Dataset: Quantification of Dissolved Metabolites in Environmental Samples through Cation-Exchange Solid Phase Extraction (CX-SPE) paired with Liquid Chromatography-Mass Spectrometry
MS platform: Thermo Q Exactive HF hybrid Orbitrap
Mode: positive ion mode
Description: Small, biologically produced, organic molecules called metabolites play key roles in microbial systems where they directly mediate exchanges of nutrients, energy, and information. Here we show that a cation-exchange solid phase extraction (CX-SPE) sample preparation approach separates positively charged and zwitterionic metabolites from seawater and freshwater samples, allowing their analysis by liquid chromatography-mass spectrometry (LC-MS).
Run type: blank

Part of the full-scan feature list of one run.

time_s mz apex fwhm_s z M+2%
745 121.966 1.3e4 29 - -
746 181.033 7.0e4 262 - -
746 322.867 2.3e4 72 - -
746 186.222 1.2e4 18 - -
747 296.052 5.0e4 79 - -
747 292.876 3.5e4 52 - -
747 402.016 1.7e4 79 - -
748 120.941 1.6e4 48 - -
749 210.930 1.2e4 31 - -
751 148.097 1.4e4 22 - -
751 222.950 1.4e4 28 - -
751 232.062 1.3e4 23 - -
752 587.249 3.7e4 77 - -
752 135.102 1.5e4 37 - -
752 302.305 1.5e4 25 - -
752 402.884 1.5e4 50 - -
752 207.160 1.3e4 11 - -
753 204.913 1.5e4 20 - -
753 290.884 1.2e4 26 - -
754 130.098 3.1e4 8 - -
754 114.103 2.0e4 21 - -
754 139.098 1.9e4 48 - -
754 242.223 1.6e4 88 - -
754 130.958 1.5e4 40 - -
754 99.067 1.5e4 15 - -
754 153.114 1.4e4 11 - -
754 170.093 1.2e4 9 - -
755 137.082 1.4e4 14 - -
755 74.080 1.3e4 12 - -
756 164.971 1.6e4 168 - -
757 505.092 2.0e4 13 - -
757 150.091 1.3e4 76 - -
757 107.967 1.2e4 6 - -
758 483.110 5.8e4 14 - -
758 437.101 2.2e4 11 - -
759 213.094 2.4e4 8 - -
760 588.232 7.5e4 10 - -
760 435.105 6.8e4 12 - -
760 461.128 5.9e4 12 - -
760 393.120 4.9e4 10 - -
760 337.153 4.3e4 11 - -
760 543.161 3.3e4 9 - -
760 333.038 3.1e4 7 - -
760 398.125 2.9e4 13 - -
760 246.964 2.7e4 15 - -
760 355.021 2.2e4 9 - -
760 374.195 2.0e4 10 - -
760 457.087 1.9e4 14 - -
760 89.042 1.7e4 12 - -
760 610.215 1.3e4 8 - -
760 522.203 1.3e4 14 - -
761 228.997 9.0e4 14 - -
761 521.180 3.3e4 9 - -
761 379.150 3.0e4 10 - -
761 311.057 2.4e4 7 - -
761 184.980 1.6e4 22 - -
761 172.024 1.5e4 11 - -
761 158.081 1.2e4 37 - -
762 216.995 8.9e4 14 - -
762 238.976 5.0e4 15 - -
762 378.111 4.0e4 13 - -
762 296.045 2.2e4 17 - -
762 334.962 2.0e4 13 - -
762 571.151 1.7e4 6 - -
762 175.098 1.2e4 63 - -
762 169.002 1.2e4 50 - -
763 127.025 6.6e4 14 - -
763 105.045 6.3e4 7 - -
763 204.979 2.0e4 11 - -
763 278.969 1.3e4 12 - -
764 294.969 4.8e4 15 - -
764 400.093 2.7e4 13 - -
764 195.013 1.8e4 11 - -
764 108.045 1.7e4 53 - -
764 286.956 1.7e4 12 - -
764 252.048 1.5e4 16 - -
764 497.095 1.5e4 9 - -
764 141.066 1.3e4 28 - -
764 195.088 1.3e4 21 - -
765 133.064 2.5e4 91 - -
765 120.081 1.2e4 11 - -
767 105.045 6.3e4 20 - -
767 70.041 1.4e4 10 - -
768 189.114 1.3e4 92 - -
769 155.154 1.5e4 26 - -
769 97.051 1.5e4 16 - -
769 162.103 1.3e4 15 - -
769 164.136 1.2e4 30 - -
771 181.170 1.4e4 22 - -
771 198.185 1.2e4 11 - -
772 587.750 2.2e4 51 - -
772 107.967 1.5e4 97 - -
772 352.260 1.3e4 30 - -
772 102.034 1.3e4 6 - -
775 136.076 1.4e4 74 - -
775 536.165 1.4e4 24 - -
775 137.107 1.2e4 13 - -
776 336.862 1.5e4 37 - -
776 430.022 1.4e4 28 - -
776 144.081 1.4e4 22 - -
776 217.107 1.4e4 68 - -
776 338.870 1.3e4 22 - -
776 203.956 1.3e4 10 - -
776 148.097 1.3e4 37 - -
777 200.968 2.0e4 141 - -
777 140.107 1.2e4 15 - -
777 397.974 1.2e4 30 - -
778 378.863 1.8e4 55 - -
778 108.081 1.3e4 44 - -
779 145.097 1.3e4 15 - -
780 174.112 1.3e4 12 - -
782 186.953 1.7e4 151 - -
782 352.047 1.7e4 101 - -
782 149.060 1.4e4 113 - -
782 279.903 1.3e4 54 - -
783 346.883 1.2e4 12 - -
784 114.055 1.3e4 12 - -
784 137.071 1.3e4 14 - -
786 105.045 5.9e4 4 - -
786 165.991 1.5e4 25 - -
786 121.966 1.3e4 30 - -
787 68.050 1.3e4 12 - -
788 230.916 4.1e4 144 - -
788 322.867 2.2e4 91 - -
788 232.912 1.9e4 59 - -
788 135.067 1.4e4 25 - -
788 162.103 1.2e4 63 - -
789 228.902 1.4e4 11 - -
789 156.991 4.3e4 179 - -
789 115.964 2.8e4 17 - -
789 141.983 2.2e4 136 - -
789 114.103 1.7e4 13 - -
789 139.097 1.6e4 43 - -
789 158.986 1.6e4 59 - -
789 157.028 1.5e4 69 - -
790 208.934 3.5e4 62 - -
790 340.042 1.8e4 91 - -
790 203.956 1.6e4 87 - -
790 424.024 1.6e4 18 - -
792 416.373 1.3e4 15 - -
793 369.101 1.4e4 13 - -
793 136.076 1.4e4 93 - -
793 419.982 1.3e4 13 - -
794 70.041 1.5e4 17 - -
795 78.956 4.7e4 206 - -
795 115.123 3.2e4 87 - -
795 226.905 2.9e4 104 - -
796 108.081 1.5e4 21 - -
796 210.930 1.5e4 38 - -
796 318.300 1.3e4 14 - -
796 93.034 1.3e4 17 - -
797 93.045 3.3e4 392 - -
797 200.975 2.2e4 31 - -
797 152.071 1.4e4 13 - -
797 84.081 1.3e4 18 - -
798 134.071 1.8e4 162 - -
798 122.060 1.7e4 128 - -
799 362.023 5.2e4 100 - -
799 186.912 2.8e4 110 - -
799 178.993 2.7e4 30 - -
799 214.984 2.3e4 181 - -
799 164.107 1.5e4 42 - -
799 374.029 1.4e4 52 - -
800 222.950 1.8e4 68 - -
800 401.887 1.5e4 54 - -
800 678.996 1.3e4 27 - -
801 430.022 1.3e4 9 - -
801 140.143 1.3e4 34 - -
801 452.321 1.2e4 84 - -
804 317.997 1.6e4 83 - -
805 202.934 3.1e4 97 - -
805 294.874 1.7e4 85 - -
805 165.991 1.3e4 25 - -
806 346.883 1.3e4 20 - -
809 292.876 5.0e4 86 - -
809 332.869 2.1e4 82 - -
809 102.034 1.5e4 83 - -
809 384.221 1.4e4 23 - -
809 262.900 1.3e4 80 - -
809 141.066 1.3e4 8 - -
810 136.950 1.5e4 41 - -
810 121.966 1.4e4 10 - -
812 296.053 5.6e4 97 - -
812 130.958 1.9e4 109 - -
812 540.211 1.7e4 79 - -
812 419.982 1.4e4 5 - -
812 134.097 1.3e4 61 - -
812 115.095 1.3e4 40 - -
812 424.864 1.2e4 12 - -
812 536.165 1.2e4 7 - -
813 252.025 4.6e4 89 - -
813 116.028 1.3e4 13 - -
813 446.846 1.3e4 57 - -
813 108.081 1.3e4 16 - -
813 318.300 1.3e4 12 - -
814 105.045 6.1e4 32 - -
815 184.920 2.6e4 97 - -
815 369.101 1.5e4 17 - -
815 352.260 1.3e4 37 - -
816 146.926 2.1e4 97 - -
816 256.264 1.5e4 56 - -
816 210.930 1.3e4 21 - -
817 340.882 5.3e4 99 - -
817 380.900 1.5e4 89 - -
817 526.883 1.5e4 40 - -
817 285.229 1.4e4 43 - -
817 152.047 1.3e4 56 - -
817 93.034 1.2e4 11 - -
818 162.929 3.1e4 107 - -
818 380.875 2.4e4 82 - -
818 308.850 1.3e4 17 - -
820 137.071 1.4e4 43 - -
823 105.045 6.0e4 8 - -
823 402.883 2.5e4 104 - -
823 145.097 1.3e4 40 - -
823 413.266 1.3e4 14 - -
823 430.022 1.3e4 21 - -
823 424.024 1.3e4 42 - -
824 334.944 1.7e4 79 - -
824 276.895 1.6e4 87 - -
824 398.840 1.4e4 45 - -
825 129.957 3.0e4 115 - -
825 157.134 1.8e4 139 - -
825 85.051 1.3e4 20 - -
826 135.102 1.3e4 70 - -
828 305.048 1.7e4 17 - -
829 290.884 2.5e4 73 - -
829 250.025 1.8e4 48 - -
829 276.962 1.5e4 17 - -
829 399.891 1.4e4 64 - -
831 402.016 2.7e4 86 - -
831 286.859 1.4e4 42 - -
832 140.986 6.7e4 47 - -
832 336.862 1.3e4 37 - -
833 250.892 4.1e4 107 - -
833 227.212 3.2e4 25 - -
833 401.207 1.3e4 20 - -
833 208.939 1.3e4 53 - -
834 120.941 1.9e4 81 - -
834 254.980 1.4e4 34 - -
834 401.887 1.3e4 13 - -
834 108.081 1.3e4 16 - -
834 152.118 1.2e4 8 - -
835 296.918 3.0e4 86 - -
835 126.970 2.5e4 44 - -
835 268.893 2.1e4 86 - -
836 357.989 1.5e4 75 - -
836 198.185 1.3e4 28 - -
837 67.030 1.2e4 22 - -
838 384.221 1.5e4 22 - -
839 202.922 4.2e4 106 - -
839 92.071 3.0e4 372 - -
840 105.045 6.0e4 19 - -
840 318.901 3.6e4 100 - -
840 304.900 1.8e4 107 - -
840 136.950 1.3e4 36 - -
842 164.930 1.3e4 19 - -
843 167.093 1.5e4 41 - -
843 115.964 1.3e4 19 - -
844 130.098 1.7e4 18 - -
844 114.103 1.6e4 7 - -
844 158.986 1.3e4 24 - -
844 175.098 1.2e4 13 - -
844 121.076 1.3e4 52 - -
845 422.869 2.2e4 99 - -
845 329.280 1.3e4 27 - -
846 160.901 1.5e4 72 - -
848 322.910 2.8e4 111 - -
848 344.892 1.5e4 40 - -
850 105.045 5.4e4 17 - -
850 244.933 1.5e4 53 - -
851 229.199 1.7e4 91 - -
851 266.173 1.4e4 42 - -
851 158.081 1.4e4 19 - -
853 112.062 7.5e4 16 - -
853 120.056 4.0e4 15 - -
853 262.939 2.1e4 17 - -
853 364.935 2.0e4 14 - -
853 536.165 1.5e4 156 - -
853 141.102 1.4e4 165 - -
853 105.034 1.4e4 16 - -
853 115.050 1.3e4 53 - -
853 250.178 1.3e4 15 - -
854 308.939 7.2e4 13 - -
854 96.056 5.6e4 20 - -
854 309.973 2.5e4 14 - -
854 70.041 2.2e4 19 - -
854 144.081 2.1e4 25 - -
854 108.045 1.8e4 38 - -
854 106.066 1.8e4 21 - -
854 85.051 1.6e4 30 - -
854 134.096 1.6e4 31 - -
854 217.107 1.5e4 156 - -
854 86.097 1.3e4 4 - -
855 470.940 3.7e4 7 - -
855 286.957 3.0e4 12 - -
855 388.896 2.7e4 13 - -
855 480.035 1.8e4 11 - -
855 120.081 1.7e4 21 - -
855 142.996 1.2e4 21 - -
856 458.053 4.3e4 13 - -
856 366.914 4.2e4 12 - -
856 304.923 3.5e4 11 - -
856 374.912 2.9e4 13 - -
856 284.921 2.7e4 12 - -
856 326.905 2.4e4 8 - -
856 97.051 2.1e4 16 - -
856 414.903 1.5e4 11 - -
856 520.893 1.5e4 6 - -
856 127.062 1.5e4 99 - -
856 306.920 1.4e4 8 - -
856 352.929 1.4e4 11 - -
858 97.065 1.8e4 167 - -
858 194.988 1.6e4 31 - -
858 137.071 1.4e4 43 - -
858 678.996 1.2e4 14 - -
859 144.113 2.1e4 70 - -
859 296.045 1.8e4 15 - -
859 275.278 1.7e4 101 - -
859 133.064 1.6e4 104 - -
859 84.081 1.5e4 20 - -
859 164.136 1.3e4 94 - -
859 137.107 1.3e4 40 - -
859 397.974 1.3e4 61 - -
859 158.096 1.2e4 63 - -
861 285.229 1.2e4 31 - -
865 352.260 1.4e4 63 - -
866 140.143 1.5e4 41 - -
866 150.091 1.5e4 95 - -
866 102.034 1.5e4 34 - -
866 208.934 1.4e4 29 - -
871 302.905 2.4e4 16 - -
872 139.075 1.3e4 20 - -
873 196.941 6.3e4 16 - -
873 105.045 5.2e4 8 - -
873 150.113 1.3e4 10 - -
874 262.913 3.5e4 15 - -
874 346.054 3.1e4 15 - -
874 268.926 2.0e4 6 - -
874 148.097 1.2e4 69 - -
875 134.967 6.3e4 15 - -
875 298.880 4.6e4 14 - -
875 172.922 1.5e4 15 - -
876 276.898 7.2e4 15 - -
876 338.872 2.2e4 15 - -
876 368.036 1.6e4 14 - -
876 290.908 1.4e4 8 - -
877 442.859 1.5e4 21 - -
878 310.877 4.5e4 21 - -
878 396.847 2.0e4 13 - -
878 418.828 1.9e4 10 - -
878 376.849 1.5e4 23 - -
878 156.102 1.4e4 34 - -
878 355.934 1.3e4 28 - -
878 102.075 1.3e4 10 - -
879 722.509 1.6e4 130 - -
880 244.906 1.4e4 18 - -
880 286.859 1.3e4 28 - -
881 270.885 7.7e4 21 - -
881 222.879 2.4e4 19 - -
881 360.868 1.7e4 23 - -
881 498.855 1.5e4 13 - -
881 412.816 1.5e4 9 - -
881 198.185 1.4e4 74 - -
882 346.844 3.5e4 14 - -
882 108.081 1.4e4 34 - -
882 206.909 1.2e4 9 - -
883 105.045 5.2e4 4 - -
883 448.783 1.9e4 9 - -
883 89.060 1.5e4 514 - -
883 458.835 1.3e4 5 - -
883 452.321 1.3e4 47 - -
884 300.844 3.7e4 35 - -
884 98.985 1.4e4 98 - -
884 161.096 1.3e4 12 - -
884 184.949 3.0e4 11 - -
884 420.793 2.0e4 29 - -
884 362.847 1.8e4 11 - -
884 214.180 1.3e4 9 - -
885 257.091 3.3e4 11 - -
885 644.718 2.1e4 19 - -
885 230.150 1.4e4 37 - -
886 473.976 1.0e5 26 - -
886 207.109 3.0e4 10 - -
886 546.750 2.3e4 28 - -
886 304.899 1.7e4 16 - -
886 384.221 1.6e4 46 - -
886 239.149 1.5e4 102 - -
886 90.055 1.5e4 97 - -
886 466.990 1.4e4 58 - -
886 355.030 1.4e4 20 - -
886 222.912 1.3e4 13 - -
887 340.865 8.2e4 25 - -
887 398.811 6.2e4 19 - -
887 158.913 5.2e4 27 - -
887 617.781 4.5e4 12 - -
887 580.763 2.5e4 18 - -
887 183.102 1.5e4 36 - -
887 638.709 1.4e4 14 - -
887 303.914 1.3e4 13 - -
